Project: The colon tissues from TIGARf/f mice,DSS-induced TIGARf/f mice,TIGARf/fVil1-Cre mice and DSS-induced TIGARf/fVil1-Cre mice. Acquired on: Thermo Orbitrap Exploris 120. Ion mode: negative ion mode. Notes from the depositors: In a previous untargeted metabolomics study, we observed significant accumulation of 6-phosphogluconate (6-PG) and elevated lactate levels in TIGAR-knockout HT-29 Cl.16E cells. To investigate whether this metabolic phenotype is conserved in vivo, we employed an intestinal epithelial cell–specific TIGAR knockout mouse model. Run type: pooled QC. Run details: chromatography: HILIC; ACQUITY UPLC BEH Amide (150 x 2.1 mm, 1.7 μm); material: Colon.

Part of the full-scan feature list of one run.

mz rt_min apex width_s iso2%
347.259 1.38 7.0e5 2 -
321.244 1.38 6.3e5 2 -
311.151 1.38 5.1e5 2 -
327.290 1.38 4.7e5 3 -
267.197 1.38 4.6e5 2 -
311.223 1.38 4.5e5 3 -
225.150 1.38 3.3e5 4 -
99.009 1.38 3.3e5 3 -
790.508 1.38 2.8e5 4 -
335.223 1.38 2.5e5 3 -
283.192 1.38 1.7e5 4 -
229.181 1.38 1.5e5 2 -
269.139 1.39 1.0e6 3 -
257.140 1.39 8.6e5 2 -
203.087 1.39 8.6e5 3 -
277.144 1.39 8.1e5 3 -
356.171 1.39 7.7e5 2 -
190.051 1.39 6.5e5 5 -
451.165 1.39 5.6e5 2 -
351.133 1.39 5.5e5 2 -
807.518 1.39 5.2e5 2 -
391.153 1.39 4.9e5 2 -
71.014 1.39 4.7e5 4 -
243.197 1.39 4.1e5 2 -
427.197 1.39 3.8e5 2 -
783.518 1.39 3.4e5 2 -
263.165 1.39 2.9e5 3 -
358.163 1.39 2.6e5 2 -
394.127 1.39 2.6e5 2 -
174.023 1.39 2.4e5 2 -
285.134 1.39 2.2e5 3 -
72.993 1.39 2.0e5 4 -
203.074 1.39 1.4e5 4 -
612.318 1.40 1.2e6 2 -
256.029 1.40 9.9e5 2 -
539.186 1.40 5.6e5 2 -
694.319 1.40 2.1e5 2 -
164.021 1.40 1.6e5 3 -
305.023 1.41 8.9e5 7 -
95.025 1.41 7.4e5 2 -
223.020 1.41 6.7e5 7 -
747.518 1.41 6.2e5 5 -
387.026 1.41 5.4e5 6 -
745.502 1.41 3.9e5 5 -
381.009 1.41 3.1e5 6 -
189.067 1.41 2.3e5 2 -
469.029 1.41 2.0e5 6 -
236.992 1.41 1.7e5 7 -
307.998 1.41 1.6e5 38 -
133.027 1.41 1.5e5 16 -
118.970 1.41 1.1e5 5 -
143.991 1.42 9.8e5 49 -
119.947 1.42 5.1e5 7 -
232.025 1.42 3.8e5 7 -
172.958 1.42 3.4e5 3 -
785.172 1.42 3.2e5 7 -
154.947 1.42 3.0e5 3 -
116.973 1.42 2.8e5 7 -
232.925 1.42 2.2e5 3 -
276.943 1.42 2.2e5 2 -
124.002 1.42 2.1e5 6 -
182.046 1.42 2.1e5 3 -
283.029 1.42 1.7e5 7 -
119.994 1.42 1.6e5 7 -
358.946 1.42 1.6e5 3 -
254.961 1.42 1.6e5 2 -
192.959 1.42 1.6e5 6 -
336.910 1.42 1.6e5 2 -
314.928 1.42 1.5e5 3 -
375.290 1.42 1.5e5 5 -
338.122 1.42 1.4e5 2 -
254.148 1.42 1.2e5 6 -
127.001 1.42 1.1e5 5 -
499.358 1.42 9.9e4 36 -
172.830 1.43 2.7e5 8 -
134.023 1.43 1.6e5 3 -
196.994 1.43 1.0e5 7 -
598.419 1.44 1.1e6 3 -
405.079 1.44 7.3e5 3 -
505.135 1.44 4.5e5 2 -
299.032 1.44 3.5e5 2 -
487.082 1.44 2.3e5 3 -
242.070 1.44 2.2e5 2 -
399.062 1.44 2.2e5 2 -
427.061 1.44 1.7e5 2 -
481.065 1.44 1.5e5 2 -
306.061 1.44 1.4e5 2 -
571.400 1.44 1.4e5 3 -
408.053 1.44 1.3e5 3 -
237.062 1.44 1.1e5 3 -
425.256 1.44 1.1e5 7 -
595.444 1.45 2.9e5 3 -
229.062 1.45 2.6e5 4 -
114.020 1.45 1.6e5 3 -
156.996 1.45 1.1e5 3 -
274.047 1.45 1.1e5 4 -
187.969 1.46 1.9e5 4 -
163.840 1.46 9.9e4 7 -
239.031 1.47 4.5e5 3 -
225.111 1.47 1.5e5 13 -
99.009 1.47 1.3e5 5 -
451.120 1.47 1.2e5 7 -
450.333 1.47 9.9e4 48 -
87.009 1.48 9.8e5 4 -
115.040 1.48 4.5e5 5 -
97.030 1.48 4.3e5 4 -
133.051 1.48 1.3e5 4 -
175.051 1.48 3.9e5 4 -
279.197 1.48 1.6e5 3 -
374.879 1.48 1.2e5 24 -
200.014 1.48 1.1e5 4 -
129.031 1.48 1.0e5 2 -
381.231 1.48 9.8e4 54 -
348.275 1.49 1.1e6 5 -
656.832 1.50 2.8e5 4 -
603.802 1.50 2.8e5 4 -
241.923 1.50 1.4e5 5 -
858.734 1.50 1.3e5 5 -
650.814 1.50 1.0e5 3 -
247.892 1.51 1.1e6 7 -
401.898 1.51 1.0e6 4 -
502.850 1.51 6.7e5 4 -
486.876 1.51 6.7e5 4 -
316.921 1.51 6.2e5 4 -
417.872 1.51 5.9e5 4 -
587.828 1.51 5.4e5 4 -
571.854 1.51 5.0e5 4 -
152.911 1.51 4.7e5 4 -
249.892 1.51 4.6e5 5 -
197.906 1.51 4.3e5 6 -
222.874 1.51 4.2e5 5 -
224.871 1.51 4.2e5 4 -
672.806 1.51 3.7e5 4 -
161.914 1.51 3.5e5 4 -
240.902 1.51 3.1e5 5 -
757.783 1.51 2.9e5 3 -
688.779 1.51 2.8e5 4 -
518.824 1.51 2.8e5 4 -
134.895 1.51 2.5e5 3 -
160.038 1.51 2.4e5 2 -
226.869 1.51 2.0e5 4 -
842.760 1.51 1.9e5 3 -
773.757 1.51 1.8e5 5 -
199.902 1.51 1.8e5 8 -
480.859 1.51 1.7e5 4 -
433.846 1.51 1.6e5 3 -
332.895 1.51 1.6e5 5 -
741.809 1.51 1.6e5 4 -
106.918 1.51 1.4e5 3 -
133.027 1.51 1.2e5 7 -
943.711 1.51 1.2e5 2 -
159.887 1.51 1.2e5 5 -
789.730 1.51 1.1e5 3 -
243.912 1.51 1.1e5 6 -
666.788 1.51 1.1e5 3 -
496.833 1.51 1.0e5 3 -
136.892 1.51 1.0e5 3 -
565.837 1.51 1.0e5 3 -
241.802 1.51 1.0e5 5 -
250.976 1.51 9.9e4 7 -
222.952 1.52 5.0e5 6 -
246.895 1.52 3.4e5 6 -
145.027 1.52 2.3e5 6 -
162.940 1.52 1.7e5 6 -
206.975 1.52 1.5e5 6 -
581.811 1.52 1.1e5 3 -
148.970 1.52 1.0e5 6 -
619.775 1.52 1.0e5 3 -
115.921 1.52 9.9e4 3 -
193.037 1.53 6.4e5 5 -
217.878 1.53 5.3e5 12 -
156.963 1.53 3.1e5 3 -
204.981 1.53 2.6e5 7 -
151.026 1.53 2.3e5 5 -
173.036 1.53 1.2e5 27 -
243.886 1.53 1.1e5 5 -
231.041 1.54 3.6e5 19 -
184.052 1.54 1.1e5 5 -
199.134 1.55 1.9e5 9 -
315.197 1.55 1.5e5 8 -
205.062 1.56 6.9e5 3 -
285.207 1.56 2.3e5 6 -
129.092 1.56 2.1e5 5 -
163.061 1.56 1.4e5 14 -
201.113 1.56 1.3e5 4 -
181.025 1.56 1.0e5 16 -
289.083 1.57 3.1e5 4 -
433.346 1.57 1.9e5 6 -
277.083 1.57 1.1e5 3 -
476.278 1.57 1.1e5 5 -
297.134 1.58 5.9e5 5 -
165.005 1.58 1.5e5 3 -
171.012 1.59 4.7e5 3 -
283.119 1.59 3.9e5 15 -
448.247 1.59 9.8e4 8 -
271.228 1.60 1.1e6 6 -
80.965 1.60 3.4e5 5 -
228.045 1.60 2.0e5 4 -
255.124 1.60 1.8e5 9 -
184.928 1.60 1.7e5 22 -
